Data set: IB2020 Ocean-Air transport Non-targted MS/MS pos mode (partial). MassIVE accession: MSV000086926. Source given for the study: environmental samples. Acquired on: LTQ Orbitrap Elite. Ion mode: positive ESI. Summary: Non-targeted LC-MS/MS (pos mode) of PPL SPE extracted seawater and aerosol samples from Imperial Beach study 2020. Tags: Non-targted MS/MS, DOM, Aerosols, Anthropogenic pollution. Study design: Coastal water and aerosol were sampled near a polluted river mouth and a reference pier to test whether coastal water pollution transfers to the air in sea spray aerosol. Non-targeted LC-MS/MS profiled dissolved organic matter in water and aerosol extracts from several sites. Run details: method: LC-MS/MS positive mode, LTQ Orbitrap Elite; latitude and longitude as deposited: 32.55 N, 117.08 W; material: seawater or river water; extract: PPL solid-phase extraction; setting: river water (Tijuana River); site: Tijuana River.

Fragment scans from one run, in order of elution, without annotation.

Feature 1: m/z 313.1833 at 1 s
57.069: 18, 71.085: 22, 85.101: 21, 91.054: 63, 105.069: 14, 119.085: 7, 133.101: 4, 159.010: 14, 171.010: 9, 177.021: 7, 185.026: 18, 185.095: 7, 199.041: 8, 213.057: 4, 253.086: 4, 267.174: 4, 271.133: 4, 281.157: 4, 285.149: 5, 295.132: 4, 295.169: 11, 313.180: 100

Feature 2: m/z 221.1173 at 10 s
119.085: 7, 133.101: 8, 147.080: 12, 147.116: 12, 161.059: 9, 161.096: 23, 161.132: 18, 165.054: 13, 165.090: 5, 175.075: 9, 175.111: 10, 175.147: 11, 179.070: 13, 179.106: 13, 189.090: 7, 193.085: 8, 193.121: 7, 193.158: 7, 203.069: 12, 203.106: 11, 203.142: 12, 221.115: 100

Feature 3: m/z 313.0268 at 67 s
163.027: 3, 181.038: 1, 207.053: 8, 231.053: 3, 233.069: 58, 251.080: 47, 313.026: 100

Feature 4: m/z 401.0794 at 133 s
233.069: 2, 277.095: 7, 321.121: 95, 322.125: 11, 401.078: 100

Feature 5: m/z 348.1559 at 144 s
84.080: 35, 96.080: 5, 284.139: 14, 302.149: 100, 348.151: 56

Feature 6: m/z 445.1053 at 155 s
277.095: 2, 321.121: 3, 365.147: 63, 366.151: 10, 445.104: 100

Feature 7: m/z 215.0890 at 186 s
86.096: 1, 142.122: 2, 159.149: 5, 215.089: 100

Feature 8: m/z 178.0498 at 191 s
134.005: 2, 150.091: 1, 160.075: 9, 178.050: 100

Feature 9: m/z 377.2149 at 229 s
136.061: 1, 377.213: 100

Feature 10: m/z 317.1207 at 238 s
317.121: 100, 317.153: 11

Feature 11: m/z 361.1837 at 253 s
361.147: 13, 361.183: 100

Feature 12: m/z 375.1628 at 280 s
375.124: 17, 375.162: 100, 375.197: 3

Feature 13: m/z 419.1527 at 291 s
419.146: 100, 419.186: 22

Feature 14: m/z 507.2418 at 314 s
507.194: 100, 507.268: 12

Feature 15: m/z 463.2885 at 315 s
463.217: 16, 463.287: 100

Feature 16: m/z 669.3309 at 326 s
669.327: 100, 669.468: 3

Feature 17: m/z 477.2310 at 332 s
287.054: 12, 288.058: 16, 477.226: 100

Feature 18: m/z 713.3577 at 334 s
713.334: 100, 713.427: 32

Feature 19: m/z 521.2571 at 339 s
521.180: 17, 521.251: 100

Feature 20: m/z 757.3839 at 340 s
757.372: 100

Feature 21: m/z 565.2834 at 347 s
564.187: 1, 565.205: 25, 565.280: 100

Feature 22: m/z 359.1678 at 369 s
99.044: 2, 359.165: 100

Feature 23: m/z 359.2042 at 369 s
99.044: 1, 359.201: 100

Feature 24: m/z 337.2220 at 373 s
305.148: 2, 305.191: 3, 337.219: 100

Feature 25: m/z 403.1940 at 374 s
403.190: 100, 403.231: 25

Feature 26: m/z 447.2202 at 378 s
447.209: 50, 447.297: 100

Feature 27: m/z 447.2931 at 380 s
323.105: 1, 447.298: 100

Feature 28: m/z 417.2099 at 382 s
289.125: 1, 345.187: 31, 417.205: 100

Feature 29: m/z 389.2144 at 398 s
389.212: 100, 389.250: 13

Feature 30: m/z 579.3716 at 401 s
578.358: 42, 579.370: 100

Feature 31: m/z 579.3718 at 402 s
578.358: 32, 579.370: 100

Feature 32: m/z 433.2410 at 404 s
431.998: 1, 432.225: 1, 432.273: 2, 433.234: 100, 433.276: 18

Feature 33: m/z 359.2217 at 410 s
344.087: 100

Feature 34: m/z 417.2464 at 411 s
416.230: 1, 416.282: 1, 416.353: 1, 417.206: 29, 417.248: 100

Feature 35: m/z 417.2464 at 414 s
416.281: 1, 417.206: 28, 417.248: 100

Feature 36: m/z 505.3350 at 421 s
505.263: 13, 505.335: 100

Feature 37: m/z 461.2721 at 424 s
461.226: 36, 461.279: 100

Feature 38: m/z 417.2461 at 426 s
417.202: 100, 417.243: 52

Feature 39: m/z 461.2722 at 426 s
461.226: 24, 461.277: 100

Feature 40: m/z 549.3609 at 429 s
549.293: 12, 549.361: 100

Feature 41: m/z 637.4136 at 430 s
496.275: 3, 637.414: 100

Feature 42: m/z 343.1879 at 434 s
342.046: 5, 342.104: 1, 343.047: 18, 343.099: 14, 343.173: 11, 343.208: 100, 343.243: 10

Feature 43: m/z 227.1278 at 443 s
226.080: 16, 226.999: 2, 227.083: 100, 227.105: 3, 227.144: 5

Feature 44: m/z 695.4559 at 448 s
695.453: 100, 695.602: 3

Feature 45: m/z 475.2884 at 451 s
474.267: 2, 474.316: 1, 475.213: 16, 475.287: 100

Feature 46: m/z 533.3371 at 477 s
475.286: 100

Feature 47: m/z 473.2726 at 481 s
473.270: 100

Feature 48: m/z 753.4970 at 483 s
753.494: 100, 753.662: 3

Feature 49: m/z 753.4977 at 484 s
753.494: 100, 753.614: 3, 753.662: 3

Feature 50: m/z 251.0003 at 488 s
231.067: 100

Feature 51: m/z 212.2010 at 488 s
170.154: 1, 212.201: 100

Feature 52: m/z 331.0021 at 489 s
99.044: 100

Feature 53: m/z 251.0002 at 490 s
249.067: 100

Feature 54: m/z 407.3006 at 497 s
95.085: 10, 107.086: 10, 121.101: 11, 153.066: 15, 281.847: 9, 375.230: 9, 407.301: 100

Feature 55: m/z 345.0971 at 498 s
330.073: 22, 345.096: 100

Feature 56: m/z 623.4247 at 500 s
622.420: 88, 623.423: 100

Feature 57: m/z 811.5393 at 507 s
811.536: 100

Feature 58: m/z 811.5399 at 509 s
811.536: 100, 811.667: 3, 811.724: 3

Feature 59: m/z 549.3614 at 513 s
548.346: 15, 549.359: 100

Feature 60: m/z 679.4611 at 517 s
679.462: 100

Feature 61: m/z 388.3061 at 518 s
130.086: 74, 158.117: 7, 202.106: 3, 230.138: 7, 314.268: 9, 383.997: 2, 388.307: 100

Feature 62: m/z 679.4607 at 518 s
679.460: 100

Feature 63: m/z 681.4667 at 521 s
680.461: 70, 680.561: 2, 681.464: 100, 681.563: 3, 681.609: 3
